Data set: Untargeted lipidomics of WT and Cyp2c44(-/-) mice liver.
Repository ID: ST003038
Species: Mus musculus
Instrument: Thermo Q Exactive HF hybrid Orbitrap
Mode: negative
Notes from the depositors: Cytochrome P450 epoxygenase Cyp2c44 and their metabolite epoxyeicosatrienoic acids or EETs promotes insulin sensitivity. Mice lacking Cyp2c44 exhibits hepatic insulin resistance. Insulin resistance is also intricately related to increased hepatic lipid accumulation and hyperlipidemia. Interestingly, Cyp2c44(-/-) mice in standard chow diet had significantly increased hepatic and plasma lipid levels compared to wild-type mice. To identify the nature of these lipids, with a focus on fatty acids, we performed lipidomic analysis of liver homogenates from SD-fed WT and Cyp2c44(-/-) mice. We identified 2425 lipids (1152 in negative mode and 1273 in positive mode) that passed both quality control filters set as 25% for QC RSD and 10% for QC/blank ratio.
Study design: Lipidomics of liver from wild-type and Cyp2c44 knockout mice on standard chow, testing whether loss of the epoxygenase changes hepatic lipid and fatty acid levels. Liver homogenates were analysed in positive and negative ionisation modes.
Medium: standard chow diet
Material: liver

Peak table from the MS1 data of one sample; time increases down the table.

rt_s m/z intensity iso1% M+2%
518 221.892 5.0e5 - -
518 819.578 4.6e5 - -
518 221.899 3.2e5 - -
518 222.143 2.6e5 - -
518 300.961 2.5e5 - -
518 1498.084 2.3e5 98 -
518 1536.103 1.7e5 114 -
518 719.657 1.3e5 - -
519 1524.103 1.3e6 81 45
519 761.583 7.5e5 - -
519 814.598 3.4e5 - -
519 779.541 3.4e5 - -
519 906.619 3.3e5 - -
519 1513.109 3.0e5 50 -
519 867.596 1.5e5 - -
519 600.523 1.2e5 - -
520 213.649 8.0e5 - -
520 892.608 5.7e5 65 -
520 788.582 5.5e5 - -
520 213.656 4.6e5 - -
520 844.564 4.3e5 - -
520 213.900 4.2e5 - -
520 922.579 3.4e5 60 -
520 1562.119 2.6e5 - -
520 213.906 2.5e5 - -
520 605.588 1.1e5 - -
521 1588.151 2.2e5 112 -
521 1500.101 2.1e5 102 -
523 1538.139 6.8e5 99 43
523 201.145 5.7e5 - -
523 201.151 3.7e5 15 -
523 201.396 2.8e5 - -
523 805.668 2.4e5 - -
523 805.013 2.3e5 - -
523 872.563 2.2e5 - -
523 804.164 2.0e5 - -
523 201.402 1.8e5 - -
523 1484.100 1.3e5 - -
524 812.544 1.1e6 53 -
524 702.510 1.2e5 - -
525 1590.169 1.3e6 97 41
525 1582.086 9.3e5 99 59
525 862.561 3.5e5 - -
526 728.524 1.3e6 43 9
526 207.649 5.4e5 - -
526 207.655 3.5e5 - -
526 207.900 2.7e5 - -
526 820.560 2.4e5 50 -
526 898.583 2.0e5 - -
526 864.613 2.0e5 - -
527 1558.088 9.0e5 94 105
527 863.566 9.0e5 51 -
527 838.561 6.0e5 48 -
527 1304.052 4.8e5 - -
527 608.527 3.5e5 - -
527 1527.122 3.4e5 88 69
527 801.612 2.5e5 - -
527 725.532 2.2e5 - -
527 827.626 2.0e5 - -
527 755.542 1.5e5 - -
527 853.641 1.4e5 - -
529 736.529 4.8e5 - -
529 880.531 2.7e5 - -
529 1434.065 2.1e5 82 -
529 700.556 2.0e5 44 -
529 901.580 2.0e5 67 -
529 904.587 1.9e5 - -
529 932.643 1.5e5 - -
529 214.153 1.5e5 - -
529 860.618 1.2e5 - -
530 761.297 7.3e5 - -
530 771.843 6.7e5 47 -
530 766.925 5.2e5 48 -
530 766.135 4.3e5 192 -
530 1541.134 3.2e5 - -
530 801.565 3.1e5 - -
530 1572.105 2.9e5 91 48
530 1544.096 2.3e5 - -
530 800.561 1.8e5 - -
531 915.597 8.2e5 48 17
531 1460.071 7.6e5 - -
531 690.508 7.4e5 41 -
531 737.535 5.0e5 - -
531 814.561 4.2e5 56 -
531 1518.090 3.7e5 114 -
531 1454.876 3.2e5 83 35
531 1566.147 2.4e5 103 -
532 840.614 8.0e5 48 -
532 762.567 7.6e5 - -
532 1524.103 6.5e5 80 -
532 1542.148 5.9e5 - -
532 300.966 4.0e5 - -
532 1548.109 3.2e5 - -
532 631.603 1.4e5 - -
533 777.612 1.1e6 - -
533 663.630 9.7e5 45 -
533 1538.110 9.1e5 96 -
533 815.630 8.8e5 - -
533 1520.105 7.6e5 96 -
533 1494.093 7.5e5 97 40
